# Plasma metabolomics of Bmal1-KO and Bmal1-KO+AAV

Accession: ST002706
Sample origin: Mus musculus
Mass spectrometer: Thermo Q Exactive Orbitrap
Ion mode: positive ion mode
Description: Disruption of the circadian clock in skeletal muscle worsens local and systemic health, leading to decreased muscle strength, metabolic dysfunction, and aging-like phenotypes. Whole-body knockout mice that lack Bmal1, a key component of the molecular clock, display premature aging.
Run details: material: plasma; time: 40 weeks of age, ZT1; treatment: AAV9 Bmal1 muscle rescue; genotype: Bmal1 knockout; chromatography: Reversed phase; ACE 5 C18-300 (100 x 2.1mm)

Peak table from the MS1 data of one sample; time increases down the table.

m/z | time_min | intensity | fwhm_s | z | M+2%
156.027 | 0.89 | 6.3e5 | 5 | - | -
323.024 | 0.89 | 5.7e5 | 4 | - | -
307.050 | 0.89 | 4.1e5 | 4 | - | -
182.048 | 0.89 | 2.0e5 | 3 | - | -
277.089 | 0.89 | 2.0e5 | 3 | - | -
338.998 | 0.89 | 1.9e5 | 3 | - | -
113.024 | 0.89 | 1.7e5 | 9 | - | -
231.010 | 0.89 | 1.7e5 | 3 | - | -
166.971 | 0.89 | 1.6e5 | 2 | - | -
334.943 | 0.89 | 1.5e5 | 4 | - | -
198.862 | 0.89 | 1.3e5 | 3 | - | -
196.865 | 0.89 | 1.3e5 | 2 | - | -
336.940 | 0.89 | 1.2e5 | 3 | - | -
231.097 | 0.90 | 8.0e5 | 3 | 1 | -
111.044 | 0.90 | 4.1e5 | 3 | - | -
212.838 | 0.90 | 3.5e5 | 4 | - | -
272.794 | 0.90 | 1.8e5 | 3 | - | -
150.997 | 0.90 | 1.7e5 | 2 | - | -
131.533 | 0.90 | 1.7e5 | 2 | - | -
329.032 | 0.90 | 1.5e5 | 2 | - | -
135.117 | 0.90 | 1.3e5 | 1 | - | -
249.027 | 0.90 | 1.3e5 | 2 | - | -
153.054 | 0.90 | 1.3e5 | 5 | - | -
176.066 | 0.90 | 1.3e5 | 2 | - | -
220.181 | 0.90 | 1.2e5 | 5 | - | -
87.044 | 0.90 | 6.0e5 | 11 | - | -
293.062 | 0.90 | 3.4e5 | 3 | - | -
345.006 | 0.90 | 2.7e5 | 3 | - | -
127.075 | 0.90 | 2.0e5 | 6 | - | -
139.039 | 0.90 | 1.6e5 | 5 | - | -
117.068 | 0.90 | 1.1e6 | 3 | - | -
81.070 | 0.90 | 2.0e5 | 5 | - | -
111.080 | 0.90 | 1.7e5 | 5 | - | -
235.045 | 0.90 | 1.2e5 | 2 | - | -
176.008 | 0.91 | 3.2e5 | 2 | - | -
286.114 | 0.91 | 1.8e5 | 2 | - | -
320.966 | 0.91 | 1.6e5 | 2 | - | -
231.133 | 0.91 | 1.2e5 | 1 | - | -
307.099 | 0.91 | 1.2e5 | 2 | - | -
160.034 | 0.91 | 4.9e5 | 2 | - | -
